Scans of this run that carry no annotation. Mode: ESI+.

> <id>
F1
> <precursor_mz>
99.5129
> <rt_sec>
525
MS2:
(78.9977, 0.107), (79.9974, 0.075), (88.0051, 0.343), (89.0047, 0.212),
(93.0018, 0.121), (97.0105, 1.000), (98.0084, 0.284)
$$$$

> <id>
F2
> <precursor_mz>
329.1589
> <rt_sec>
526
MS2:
(84.0823, 0.117), (85.0271, 0.093), (98.0686, 0.105), (111.0439, 0.095),
(113.0581, 0.239), (123.0423, 0.150), (123.0844, 0.179), (124.0840, 0.095),
(131.0763, 0.181), (137.0580, 0.103), (138.0636, 0.248), (157.0870, 0.112),
(168.0376, 0.124), (179.1040, 0.107), (181.0884, 0.131), (183.0629, 0.367),
(197.0088, 0.098), (197.0813, 0.222), (198.0850, 0.224), (239.0958, 0.181),
(245.8878, 0.134), (251.2082, 0.095), (255.1193, 0.334), (257.0661, 0.115),
(263.8958, 0.236), (282.2749, 0.103), (327.1487, 0.389), (329.1588, 1.000)
$$$$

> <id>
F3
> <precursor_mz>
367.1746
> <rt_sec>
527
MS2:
(113.0632, 0.232), (123.0430, 1.000), (123.0793, 0.170), (137.0588, 0.346),
(139.1133, 0.177), (142.0544, 0.159), (142.9776, 0.159), (151.0759, 0.183),
(161.1013, 0.180), (179.0665, 0.214), (181.0826, 0.190), (182.0852, 0.214),
(193.0838, 0.298), (193.1253, 0.232), (195.1013, 0.197), (196.0695, 0.228),
(221.1131, 0.187), (223.0956, 0.177), (235.1057, 0.156), (237.1130, 0.346),
(238.1230, 0.177), (291.1897, 0.159), (295.1510, 0.235), (305.1767, 0.159),
(307.1657, 0.156), (365.1622, 0.204), (365.1956, 0.557), (367.1707, 0.889)
$$$$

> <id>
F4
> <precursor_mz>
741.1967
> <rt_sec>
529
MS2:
(123.0424, 0.095), (123.0801, 0.117), (147.0659, 0.278), (149.0451, 0.293),
(167.0559, 0.164), (181.0853, 0.083), (207.0347, 0.101), (221.0964, 0.101),
(225.0448, 0.187), (239.0952, 0.447), (281.0542, 0.426), (283.0341, 0.092),
(285.0102, 0.145), (299.0627, 1.000), (300.0620, 0.329), (301.0604, 0.107),
(324.9862, 0.085), (326.9637, 0.103), (341.0124, 0.122), (355.0675, 0.177),
(359.0279, 0.414), (361.0301, 0.090), (415.0379, 0.462), (416.0420, 0.085),
(429.0911, 0.394), (503.1090, 0.273), (504.1063, 0.148), (739.3804, 0.136)
$$$$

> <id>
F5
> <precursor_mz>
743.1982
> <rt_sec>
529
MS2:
(95.0497, 0.119), (123.0411, 0.280), (147.0655, 0.164), (148.0683, 0.121),
(149.0447, 0.487), (167.0579, 0.189), (207.0329, 0.289), (221.0906, 0.121),
(225.0411, 0.333), (265.0235, 0.205), (268.0004, 0.120), (281.0529, 0.607),
(285.0113, 0.165), (299.0627, 1.000), (300.0641, 0.193), (301.0619, 0.233),
(326.9713, 0.145), (341.0213, 0.156), (344.9814, 0.221), (355.0848, 0.181),
(359.0319, 0.574), (415.0465, 0.298), (429.0923, 0.436), (430.0893, 0.143),
(503.1086, 0.224), (504.1066, 0.177), (741.3652, 0.173), (741.4409, 0.900)
$$$$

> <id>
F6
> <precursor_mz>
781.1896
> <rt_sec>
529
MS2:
(97.0633, 0.127), (123.0405, 0.100), (137.0625, 0.092), (149.0473, 0.092),
(190.9968, 0.096), (207.0322, 0.099), (209.0824, 0.104), (209.1168, 0.080),
(211.0964, 0.072), (223.0675, 0.109), (225.0500, 0.114), (228.9073, 0.069),
(239.1288, 0.072), (265.0204, 0.073), (266.9995, 0.141), (281.0486, 0.131),
(282.0548, 0.113), (297.9292, 0.069), (299.0605, 0.084), (301.0664, 0.172),
(329.1546, 0.098), (361.0267, 0.075), (371.1040, 0.195), (373.1003, 0.151),
(403.1882, 0.120), (693.9964, 0.300), (736.0365, 0.122), (781.1860, 1.000)
$$$$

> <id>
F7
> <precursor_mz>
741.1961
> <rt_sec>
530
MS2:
(123.0419, 0.497), (137.0600, 0.391), (147.0653, 0.207), (149.0464, 0.745),
(167.0579, 0.211), (181.0875, 0.380), (221.0830, 0.246), (225.0488, 0.347),
(239.0932, 0.572), (251.1284, 0.229), (255.1172, 0.180), (265.1016, 0.191),
(266.9996, 0.196), (268.0049, 0.193), (271.1179, 0.174), (281.0525, 0.692),
(282.0519, 0.185), (299.0642, 1.000), (325.1656, 0.191), (344.9750, 0.231),
(359.0307, 0.288), (360.0271, 0.193), (385.1895, 0.207), (415.0300, 0.281),
(416.0289, 0.174), (429.0920, 0.332), (503.1101, 0.325), (504.1023, 0.259)
$$$$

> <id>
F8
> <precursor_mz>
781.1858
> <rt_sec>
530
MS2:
(97.0699, 0.228), (101.0604, 0.171), (113.0600, 0.214), (123.0408, 0.292),
(137.0578, 0.422), (153.0520, 0.171), (153.0921, 0.228), (169.0875, 0.171),
(179.0694, 0.205), (181.0843, 0.309), (192.0027, 0.191), (197.0766, 0.347),
(223.0956, 0.191), (237.1096, 0.295), (267.0014, 0.223), (279.1693, 0.165),
(371.1046, 0.240), (419.3121, 0.176), (441.2448, 0.188), (446.1266, 0.197),
(475.4113, 0.205), (693.9811, 0.506), (736.0279, 0.185), (777.3790, 0.165),
(777.5757, 0.173), (779.3979, 0.330), (779.4724, 0.202), (781.1846, 1.000)
$$$$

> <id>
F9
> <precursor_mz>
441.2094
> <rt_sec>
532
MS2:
(85.1007, 0.304), (109.0679, 0.208), (115.9694, 0.204), (123.0419, 1.000),
(123.0820, 0.271), (137.0588, 0.504), (145.1065, 0.208), (170.0472, 0.208),
(179.0748, 0.271), (181.0532, 0.213), (181.0850, 0.708), (193.0824, 0.262),
(197.0790, 0.433), (201.1263, 0.317), (209.0822, 0.392), (215.0229, 0.208),
(235.1359, 0.208), (237.1095, 0.246), (237.1466, 0.258), (251.1326, 0.267),
(253.1482, 0.204), (255.1196, 0.258), (295.1618, 0.275), (311.1454, 0.250),
(321.2484, 0.213), (366.1138, 0.204), (439.1932, 0.271), (439.2426, 0.312)
$$$$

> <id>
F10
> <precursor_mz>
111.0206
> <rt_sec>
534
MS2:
(78.9994, 0.425), (80.0029, 0.021), (83.9969, 0.142), (84.9450, 0.017),
(85.9804, 0.018), (88.0046, 0.947), (89.0029, 0.178), (91.0104, 0.020),
(93.0011, 0.035), (93.0714, 0.017), (93.9993, 0.056), (97.0099, 1.000),
(97.9566, 0.033), (98.0059, 0.146), (98.9656, 0.017), (100.0117, 0.072),
(101.0103, 0.039), (101.9909, 0.017), (106.0153, 0.512), (107.0127, 0.084),
(109.0187, 0.099), (111.0234, 0.016)
$$$$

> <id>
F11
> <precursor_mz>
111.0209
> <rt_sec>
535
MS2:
(78.9994, 0.212), (79.9977, 0.132), (83.9976, 0.147), (84.9352, 0.026),
(84.9926, 0.036), (87.9639, 0.018), (88.0047, 1.000), (89.0032, 0.120),
(91.0112, 0.053), (93.0028, 0.048), (93.9168, 0.019), (97.0100, 0.904),
(98.0063, 0.367), (98.9987, 0.033), (100.0143, 0.200), (100.9879, 0.020),
(101.0119, 0.052), (102.9584, 0.016), (105.9945, 0.020), (106.0161, 0.361),
(107.0098, 0.031), (108.0484, 0.018), (109.0185, 0.111), (111.0213, 0.016)
$$$$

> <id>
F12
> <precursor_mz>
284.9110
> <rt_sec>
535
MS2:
(83.0838, 0.238), (88.0786, 0.231), (89.0612, 0.259), (97.0672, 0.327),
(108.0513, 0.231), (111.0783, 0.252), (119.0886, 0.408), (121.0638, 0.238),
(123.0393, 0.245), (123.0843, 1.000), (125.0995, 0.381), (151.0756, 0.245),
(153.0561, 0.401), (168.0620, 0.265), (185.8699, 0.238), (187.1548, 0.367),
(190.8787, 0.272), (193.1242, 0.259), (209.0814, 0.265), (230.8649, 0.456),
(233.9083, 0.361), (233.9357, 0.286), (244.8927, 0.333), (261.9036, 0.891),
(263.9121, 0.265), (283.1163, 0.496), (283.1592, 0.612), (283.2904, 0.245)
$$$$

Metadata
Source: Eggerthella lenta
MS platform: maXis
Preparation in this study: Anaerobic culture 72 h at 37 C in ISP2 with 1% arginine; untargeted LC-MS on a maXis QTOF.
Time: 72 h
Medium: ISP2 with 1% arginine
Setting: anaerobic, 37 C
Method: maXis
Strain: 22C
Dataset: UCSF E lenta cultures of 30 isolates
Keywords: culture
Accession: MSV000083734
